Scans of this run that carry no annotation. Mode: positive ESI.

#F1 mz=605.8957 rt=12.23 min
#m/z (Th)|rel. int. %
130.012|29
135.027|11
158.989|26
181.110|12
198.009|12
200.986|100
202.986|10
209.111|10
226.993|61
239.977|10
243.980|10
251.209|15
266.010|82
294.986|9
308.014|10
336.997|12
352.965|21
362.997|16
378.963|10
393.380|10
409.309|10
424.475|12
475.384|9
520.670|13
536.470|14
602.820|16
603.397|12
603.524|10

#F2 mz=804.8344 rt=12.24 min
#m/z (Th)|rel. int. %
90.994|12
158.989|19
198.016|9
226.993|100
266.006|8
289.225|14
294.994|15
336.976|10
362.995|46
394.963|9
413.328|10
430.994|38
431.039|8
498.994|22
499.057|9
500.002|8
516.001|9
529.975|9
540.987|9
567.001|35
625.190|10
634.996|10
666.649|9
692.587|9
702.998|28
771.010|14
772.987|11
801.828|13

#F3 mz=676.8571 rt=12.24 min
#m/z (Th)|rel. int. %
158.991|21
226.995|77
266.013|47
267.017|18
269.037|21
273.028|25
311.014|17
336.989|100
337.031|16
404.991|52
407.028|17
431.004|18
431.990|16
446.972|19
447.993|17
470.023|21
472.990|42
498.980|17
540.981|33
541.427|18
551.440|21
567.967|30
570.978|18
582.037|16
607.542|19
614.437|21
642.013|17
650.996|19

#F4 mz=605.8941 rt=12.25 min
#m/z (Th)|rel. int. %
106.971|16
130.010|40
158.990|25
159.999|15
198.013|13
200.990|100
201.997|13
216.960|10
226.991|60
228.995|14
243.991|10
266.015|59
269.007|11
293.186|13
308.943|10
336.991|22
363.000|15
379.990|11
402.060|13
404.990|12
406.980|11
420.930|13
437.286|11
445.087|12
487.396|17
575.563|10
603.548|11
603.601|13

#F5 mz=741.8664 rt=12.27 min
#m/z (Th)|rel. int. %
90.991|14
108.989|12
133.005|15
158.988|43
167.032|12
174.960|36
200.987|31
226.984|100
243.979|13
266.003|61
267.005|15
284.256|15
333.999|16
336.975|36
362.983|18
363.983|13
368.960|17
379.967|13
402.000|19
404.986|19
420.926|17
433.025|15
447.984|24
469.999|25
474.531|14
539.990|14
561.154|13
573.246|14

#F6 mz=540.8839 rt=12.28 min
#m/z (Th)|rel. int. %
107.982|16
130.010|10
131.011|12
135.021|10
158.988|34
161.996|10
174.965|10
198.004|38
198.995|10
200.983|100
201.986|11
216.953|16
226.983|24
227.996|12
230.102|15
230.957|15
237.156|14
242.963|10
265.999|14
273.188|13
335.066|10
338.210|14
388.958|12
404.995|13
435.975|11
457.087|14
497.922|12
538.658|10

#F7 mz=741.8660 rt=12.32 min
#m/z (Th)|rel. int. %
119.937|17
159.980|18
198.977|18
200.968|54
226.965|100
227.970|15
242.941|21
243.028|18
262.149|17
265.981|92
268.960|14
271.154|19
294.958|19
331.229|14
336.951|47
362.956|34
364.947|14
379.964|14
401.972|31
402.975|16
469.970|14
473.021|15
566.962|15
603.541|17
608.926|15
634.924|24
641.872|17
739.701|14

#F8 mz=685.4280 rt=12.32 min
#m/z (Th)|rel. int. %
130.000|17
158.973|15
197.984|21
216.936|16
222.186|14
226.967|100
265.980|14
267.991|13
276.874|18
276.960|15
280.002|17
283.282|20
293.240|15
294.961|16
298.932|13
333.940|13
336.946|14
349.960|14
362.954|30
401.972|24
420.913|13
463.936|15
467.084|15
472.947|15
488.908|17
598.870|15
619.432|14
669.611|15

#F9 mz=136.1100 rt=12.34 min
#m/z (Th)|rel. int. %
91.062|9
94.072|6
95.074|7
103.057|6
106.070|18
107.074|4
108.086|5
115.913|6
117.064|7
118.067|7
119.075|8
120.086|54
121.093|100
122.095|17
134.099|20

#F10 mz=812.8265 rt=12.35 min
#m/z (Th)|rel. int. %
150.134|100
226.957|68
301.216|15
313.145|19
336.938|18
362.937|32
401.961|19
430.930|28
431.931|28
469.943|15
470.953|24
472.918|20
511.950|19
537.937|16
540.900|45
542.940|15
605.952|17
635.922|16
657.058|17
674.549|17
676.897|18
677.913|15
678.885|18
680.906|16
742.893|15
743.365|15
809.730|34
810.729|31

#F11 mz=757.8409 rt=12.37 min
#m/z (Th)|rel. int. %
226.950|100
265.957|14
266.022|17
294.944|15
336.922|35
352.903|15
362.935|32
364.922|17
404.923|15
420.892|37
421.890|17
431.902|18
469.933|14
486.905|18
488.884|23
540.880|17
556.854|15
566.898|17
608.854|14
608.888|23
634.880|15
672.833|16
702.876|23
703.894|24
741.860|14
744.852|27
755.469|14
755.567|14

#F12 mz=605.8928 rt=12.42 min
#m/z (Th)|rel. int. %
129.990|32
158.966|29
174.941|19
197.975|21
200.955|93
226.955|100
230.064|14
242.934|21
265.972|65
266.977|12
268.948|11
294.954|19
299.927|16
300.924|13
307.021|16
333.954|14
336.936|16
341.283|11
352.835|16
400.308|13
411.208|12
447.911|16
467.226|16
509.127|19
515.917|13
538.606|12
545.152|15
603.440|13

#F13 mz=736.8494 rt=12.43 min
#m/z (Th)|rel. int. %
111.923|11
158.975|43
226.966|100
227.972|23
243.952|12
288.189|10
294.957|10
301.161|11
310.927|13
362.951|43
383.213|11
396.859|10
430.945|59
432.944|9
447.942|10
463.916|12
491.902|13
498.937|37
499.169|10
500.948|9
566.938|28
566.985|13
573.208|9
602.257|12
694.892|13
702.914|25
706.996|12
733.789|9

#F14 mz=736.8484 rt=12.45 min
#m/z (Th)|rel. int. %
158.980|17
200.973|16
209.268|6
226.974|100
228.985|11
240.088|7
272.020|9
294.968|16
317.104|7
336.963|8
362.964|48
364.969|6
422.927|6
430.965|39
431.958|11
465.256|9
469.986|6
498.961|12
500.956|9
566.157|6
566.953|28
573.219|8
603.586|8
634.943|7
642.995|6
702.942|20
704.930|7
709.211|10

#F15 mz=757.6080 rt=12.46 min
#m/z (Th)|rel. int. %
158.982|21
200.977|16
216.944|11
226.975|100
243.979|11
265.985|21
284.932|18
294.967|11
307.045|15
311.961|11
329.273|15
350.974|12
351.967|11
352.932|14
362.957|16
405.971|13
420.939|19
430.964|33
469.982|12
475.087|14
540.967|13
541.938|14
553.972|11
601.134|13
605.992|12
634.938|14
676.939|11
755.543|16

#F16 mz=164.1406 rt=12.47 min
#m/z (Th)|rel. int. %
105.063|11
107.091|14
110.081|12
116.082|15
117.086|9
120.099|43
121.124|8
133.105|13
134.116|71
135.123|100
136.127|25
148.033|4
148.133|38
149.141|15
150.147|6
151.173|4
160.994|4

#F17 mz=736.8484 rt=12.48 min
#m/z (Th)|rel. int. %
158.986|32
159.998|11
195.155|14
198.001|12
226.985|100
227.986|20
294.984|16
312.378|10
362.979|54
364.989|10
383.259|11
393.986|13
396.947|10
402.993|12
405.903|12
425.198|10
430.976|55
431.998|15
434.203|12
437.263|10
470.005|11
498.978|44
566.972|35
568.005|11
599.115|10
634.974|20
702.970|26
704.007|13

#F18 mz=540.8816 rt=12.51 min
#m/z (Th)|rel. int. %
107.988|17
130.010|29
132.987|13
133.013|16
135.026|11
158.991|31
173.104|19
198.018|17
199.021|8
199.221|14
200.990|100
201.019|10
203.094|16
226.992|43
227.884|5
229.000|15
242.975|7
266.011|13
267.019|15
271.018|19
284.341|11
336.997|7
367.274|13
403.389|10
417.343|10
538.397|12

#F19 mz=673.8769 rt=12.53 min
#m/z (Th)|rel. int. %
106.969|8
158.992|44
174.001|12
200.989|29
205.085|9
226.993|72
227.996|11
229.001|12
242.966|9
266.012|100
267.023|11
310.979|11
336.989|35
365.225|12
377.012|8
395.311|11
403.098|9
404.981|13
429.335|11
431.010|10
498.994|10
533.260|10
538.001|10
539.497|10
579.931|10
611.977|13
614.935|9
638.493|10

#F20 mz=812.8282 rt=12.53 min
#m/z (Th)|rel. int. %
135.137|21
150.154|97
151.160|17
158.995|34
226.993|100
239.205|23
266.008|22
313.088|17
331.221|20
362.994|24
378.962|23
404.995|25
430.996|50
439.219|23
470.012|24
470.141|16
472.999|31
500.997|22
540.999|36
606.018|27
606.093|27
607.002|19
608.994|41
635.012|16
676.993|26
677.055|20
810.865|17
810.884|24

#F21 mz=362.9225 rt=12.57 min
#m/z (Th)|rel. int. %
90.991|31
91.991|15
158.983|100
159.980|10
161.043|13
225.134|15
226.979|40
228.118|5
229.081|4
229.289|7
230.087|28
232.084|22
240.088|11
275.091|9
304.216|10
308.263|12
361.272|16

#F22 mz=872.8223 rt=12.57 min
#m/z (Th)|rel. int. %
158.981|32
226.979|100
249.143|13
294.971|17
354.923|11
362.971|44
363.971|18
364.971|12
379.958|17
403.985|13
430.969|26
438.329|19
463.944|11
498.963|27
499.950|13
500.957|12
512.863|16
540.948|15
566.960|23
634.962|16
635.945|12
673.962|11
770.945|15
773.104|11
838.931|24
854.916|15
869.415|13
869.820|14

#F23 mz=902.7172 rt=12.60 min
#m/z (Th)|rel. int. %
107.974|13
124.932|12
158.975|10
197.994|13
226.970|97
227.011|11
294.965|10
362.954|93
378.937|12
404.947|10
430.953|100
434.264|11
498.940|48
526.875|10
559.617|9
566.936|51
567.934|10
605.956|10
619.572|13
621.556|10
634.919|15
702.940|10
708.520|11
761.916|10
770.925|11
838.907|11
900.790|12
900.847|10

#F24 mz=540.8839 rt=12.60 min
#m/z (Th)|rel. int. %
90.981|10
130.001|61
135.010|17
158.976|21
174.956|16
183.182|16
187.046|12
197.991|16
200.967|100
226.970|75
227.971|18
239.981|15
242.950|8
243.791|16
265.984|12
266.978|10
268.972|14
317.001|11
320.251|14
336.940|12
339.176|10
363.010|13
385.079|19
453.285|10
475.301|16
478.273|12
536.153|13
538.506|12

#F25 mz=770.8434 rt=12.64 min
#m/z (Th)|rel. int. %
158.963|13
226.953|100
227.954|4
294.942|24
362.931|53
364.935|3
430.919|44
431.921|4
447.913|3
498.910|12
566.891|6
634.887|4
702.883|5
770.846|4

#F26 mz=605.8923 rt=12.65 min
#m/z (Th)|rel. int. %
90.974|14
129.987|13
158.966|15
197.975|13
200.956|80
201.960|12
207.025|16
226.956|82
242.928|13
245.205|10
264.927|9
265.966|100
266.023|14
266.991|12
267.968|16
268.940|12
282.317|16
310.924|16
311.928|8
334.959|12
336.934|22
337.247|9
393.292|13
403.014|21
406.790|10
418.873|15
430.929|13
603.356|12

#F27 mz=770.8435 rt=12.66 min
#m/z (Th)|rel. int. %
158.963|9
226.950|100
227.954|5
294.937|15
334.894|3
361.248|3
362.926|62
363.935|5
413.273|3
430.915|48
431.911|6
498.900|8
566.899|7
702.869|5

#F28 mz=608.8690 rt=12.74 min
#m/z (Th)|rel. int. %
158.965|35
197.974|13
200.953|49
201.953|19
226.952|30
227.948|14
242.935|14
265.964|100
270.991|23
275.206|11
333.104|15
336.928|43
337.926|12
338.941|12
362.939|14
378.916|19
401.942|16
404.919|27
405.914|16
430.918|25
447.966|13
472.907|12
511.923|13
515.912|13
536.948|16
540.889|17
601.918|13
605.346|21

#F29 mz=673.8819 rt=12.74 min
#m/z (Th)|rel. int. %
129.987|20
158.964|45
167.091|17
200.952|28
218.917|15
219.937|15
226.952|97
264.928|14
265.964|100
266.956|25
293.136|16
295.016|12
298.919|13
301.153|13
336.927|33
346.235|17
354.902|12
362.932|16
394.879|14
397.192|15
404.909|15
430.926|25
431.908|13
434.895|22
440.955|13
447.924|13
469.931|13
472.912|13

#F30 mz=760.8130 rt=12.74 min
#m/z (Th)|rel. int. %
158.973|14
200.953|22
218.929|15
226.954|100
265.965|11
284.908|12
294.945|12
333.940|14
352.897|35
362.928|16
363.931|12
380.188|14
383.092|12
404.925|13
420.851|15
420.888|28
422.888|24
430.915|16
472.902|12
489.903|13
540.902|14
626.599|13
693.582|18
693.618|11
694.583|12
715.866|13
721.051|11
728.826|15

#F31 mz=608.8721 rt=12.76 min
#m/z (Th)|rel. int. %
158.964|19
200.951|15
201.947|14
226.955|61
242.923|15
265.963|65
266.964|20
270.987|21
294.945|12
311.901|19
333.990|14
336.928|100
337.932|17
338.959|14
362.924|35
401.937|17
404.926|38
430.906|13
467.848|17
469.934|15
472.918|19
498.905|17
539.499|12
541.906|15
566.890|14
570.997|13
605.472|15
606.393|17

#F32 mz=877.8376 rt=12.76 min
#m/z (Th)|rel. int. %
158.967|16
200.951|15
226.951|100
232.887|16
235.107|18
265.974|25
294.939|20
310.911|16
336.922|15
378.904|25
401.946|54
404.922|28
430.920|42
431.909|16
469.931|21
472.904|66
498.929|15
502.179|15
566.894|26
580.917|18
585.083|15
608.884|17
627.894|17
702.855|25
721.856|15
744.826|18
855.814|20
875.722|40

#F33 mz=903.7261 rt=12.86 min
#m/z (Th)|rel. int. %
85.079|7
106.059|8
158.960|14
226.951|60
227.955|9
294.940|6
311.933|6
351.218|7
362.926|71
363.925|7
369.189|8
430.910|100
432.320|6
447.907|7
457.220|7
472.902|7
495.139|7
498.900|64
499.920|8
566.888|23
567.894|7
573.461|9
607.332|6
634.871|8
702.858|14
872.919|6
900.701|10
901.721|28

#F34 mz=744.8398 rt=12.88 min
#m/z (Th)|rel. int. %
158.965|18
197.971|19
200.954|33
226.948|100
242.926|16
265.954|18
265.980|19
266.295|20
294.934|16
362.935|37
401.931|33
430.911|42
431.915|20
443.254|23
447.892|21
470.010|19
472.897|35
472.953|18
474.941|23
537.906|17
540.886|60
566.889|20
570.871|26
634.861|22
678.611|16
679.462|18
685.654|20
744.829|22

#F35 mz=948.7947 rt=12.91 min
#m/z (Th)|rel. int. %
158.960|22
226.950|100
242.925|17
301.135|22
430.913|31
432.919|20
446.916|26
498.911|22
500.908|17
506.957|18
514.865|17
540.883|30
564.919|21
606.896|19
608.896|20
610.874|19
673.897|29
674.858|19
676.867|21
679.877|34
719.866|17
741.885|36
810.882|20
812.824|20
856.801|21
878.711|20
878.850|17
881.826|19

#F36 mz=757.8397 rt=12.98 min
#m/z (Th)|rel. int. %
158.961|17
216.920|14
226.950|100
260.944|15
265.964|14
266.010|19
278.195|22
352.889|17
362.928|43
404.917|14
406.961|17
420.878|16
430.917|27
469.918|26
484.932|18
488.876|35
537.919|18
538.210|16
553.864|14
553.929|14
556.861|32
566.900|28
577.884|20
634.880|18
675.930|14
691.139|15
716.225|17
755.464|15

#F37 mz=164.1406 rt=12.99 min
#m/z (Th)|rel. int. %
93.067|16
108.067|13
117.068|16
120.080|84
120.146|20
121.088|12
121.913|5
122.097|12
133.093|13
134.098|84
135.105|100
136.104|12
138.062|4
146.092|8
147.097|18
148.108|24
149.120|25
149.143|12
150.049|4
164.144|25

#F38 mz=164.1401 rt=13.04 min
#m/z (Th)|rel. int. %
96.082|8
106.063|7
107.075|10
118.061|7
119.060|5
120.082|15
121.084|11
122.091|8
132.077|5
133.920|11
134.096|56
135.103|100
135.857|8
136.106|7
146.092|7
147.097|9
148.107|12
149.121|24
150.120|9
164.143|17

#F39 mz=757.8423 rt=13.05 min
#m/z (Th)|rel. int. %
158.962|45
160.970|17
200.947|26
216.923|39
226.949|100
265.960|18
267.948|16
270.967|16
294.930|29
335.208|20
336.948|18
352.891|43
362.924|32
404.921|27
420.889|30
420.972|16
430.915|54
469.924|18
470.945|16
472.916|32
498.909|17
540.900|28
570.868|16
583.895|16
608.869|40
634.890|23
755.425|17
755.679|18

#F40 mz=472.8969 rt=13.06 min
#m/z (Th)|rel. int. %
86.001|28
129.989|41
135.007|34
152.050|19
158.969|34
159.964|9
176.082|13
190.998|22
200.948|100
222.012|22
226.945|51
242.939|21
243.938|26
253.144|22
309.997|25
315.141|34
362.066|41
407.259|28
412.150|29
414.273|25
470.673|11
471.343|24

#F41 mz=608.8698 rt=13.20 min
#m/z (Th)|rel. int. %
158.963|7
174.938|3
175.950|4
200.951|100
202.953|3
226.949|27
227.960|5
242.925|14
268.938|4
294.930|5
295.936|3
306.888|4
307.956|4
310.921|4
336.925|18
340.914|4
362.928|10
363.926|3
375.197|3
378.900|4
379.911|4
404.920|3
426.151|3
430.913|4
443.887|4
446.907|4
487.111|10
487.845|4

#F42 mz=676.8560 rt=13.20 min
#m/z (Th)|rel. int. %
158.965|21
174.935|9
200.949|30
226.950|61
227.948|15
238.900|12
242.924|24
244.917|11
245.036|10
265.970|10
294.938|10
306.895|13
310.907|10
318.793|10
336.926|82
337.931|9
362.924|43
374.866|10
378.899|10
404.913|85
405.915|15
430.912|27
446.876|9
472.899|100
473.904|25
498.896|15
566.888|15
582.866|17

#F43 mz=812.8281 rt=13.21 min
#m/z (Th)|rel. int. %
158.962|32
226.949|100
228.960|19
242.925|38
261.133|18
294.935|25
308.900|17
310.909|14
323.035|16
336.926|24
362.922|40
363.938|20
378.912|20
380.913|15
404.907|39
430.914|58
446.897|16
472.898|64
473.905|20
476.913|18
498.913|15
538.939|18
540.887|78
582.829|15
608.880|27
676.854|25
702.860|43
770.855|32

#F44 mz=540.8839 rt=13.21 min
#m/z (Th)|rel. int. %
129.983|4
135.006|3
158.962|21
159.965|5
174.951|9
200.793|3
200.950|100
201.946|5
202.954|6
226.950|25
227.945|6
242.926|9
243.947|5
244.920|4
295.946|4
306.888|4
310.932|8
335.880|5
336.927|4
362.928|6
378.899|3
379.919|5
400.824|5
416.998|6
420.856|5
453.236|5
475.328|5
483.254|4

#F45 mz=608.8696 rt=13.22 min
#m/z (Th)|rel. int. %
124.869|3
143.962|3
158.943|3
158.980|13
160.982|3
174.955|3
175.975|3
200.973|100
226.975|34
227.977|3
242.953|8
243.968|5
244.949|3
266.945|3
268.966|3
283.178|4
294.966|4
306.933|3
321.211|4
336.961|13
337.964|3
362.971|7
378.952|11
430.956|5
446.940|4
473.266|4
514.941|5

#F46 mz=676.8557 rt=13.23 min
#m/z (Th)|rel. int. %
106.962|14
158.980|20
200.257|7
200.972|100
226.975|61
242.947|16
243.965|8
265.997|7
269.975|10
271.003|9
293.137|9
294.973|14
296.963|8
306.934|8
336.962|57
362.971|11
367.148|8
378.942|11
379.306|7
382.959|8
404.970|9
430.968|27
431.976|7
446.953|11
450.955|7
498.955|12
594.966|7
660.932|9

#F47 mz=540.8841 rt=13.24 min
#m/z (Th)|rel. int. %
140.084|8
158.981|39
176.186|8
200.973|100
201.970|6
220.964|15
226.975|37
242.960|13
244.951|8
246.971|7
266.939|9
268.965|8
272.968|9
288.946|9
289.970|8
306.924|7
310.949|13
312.967|7
338.934|7
360.940|7
362.974|8
364.241|8
365.191|7
378.946|9
433.905|8
475.386|7
538.847|9
539.351|10

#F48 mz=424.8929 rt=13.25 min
#m/z (Th)|rel. int. %
90.997|10
152.986|11
159.002|15
168.065|10
186.971|15
194.978|9
214.965|10
218.955|15
220.982|100
221.984|16
222.952|12
227.001|12
228.999|14
238.998|11
241.079|13
244.973|10
262.946|12
277.979|22
288.988|21
318.944|8
335.257|10
372.300|12
380.464|13

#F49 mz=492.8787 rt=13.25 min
#m/z (Th)|rel. int. %
127.102|7
159.000|17
194.974|6
200.995|6
216.978|5
220.984|100
221.052|5
221.997|7
223.250|6
227.001|20
229.750|5
236.980|6
239.004|6
240.949|5
262.975|5
266.976|7
278.966|6
287.973|7
288.986|51
289.991|7
292.975|7
305.273|5
307.168|8
346.976|5
350.970|12
374.940|6
418.983|12
462.970|9

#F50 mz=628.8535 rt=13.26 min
#m/z (Th)|rel. int. %
158.999|8
200.991|4
214.965|4
220.981|12
227.001|25
228.000|4
230.982|4
268.941|4
269.964|6
281.201|5
288.988|100
289.987|9
290.986|7
292.976|4
339.197|5
350.968|6
356.989|6
366.953|4
398.993|4
416.955|4
417.943|4
420.993|4
424.073|4
424.995|5
486.984|4
488.982|4
522.954|5
607.986|5

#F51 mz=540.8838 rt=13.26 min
#m/z (Th)|rel. int. %
159.003|21
159.997|9
174.993|10
194.978|8
200.997|100
210.957|8
213.256|13
220.981|10
226.999|23
236.974|10
242.974|12
273.004|10
279.262|8
282.978|12
284.995|13
291.976|9
292.964|12
300.959|8
306.972|9
310.981|11
311.004|9
337.001|9
352.994|8
356.984|11
367.260|11
426.894|8
441.982|11
538.909|11

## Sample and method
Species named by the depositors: Scleractinia
Acquired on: maXis
Preparation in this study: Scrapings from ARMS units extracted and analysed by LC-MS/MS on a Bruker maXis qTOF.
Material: ARMS unit scrapings
Setting: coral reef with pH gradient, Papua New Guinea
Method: maXis qTOF LC-MS
Data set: Papua New Guinea pH gradient ARMS
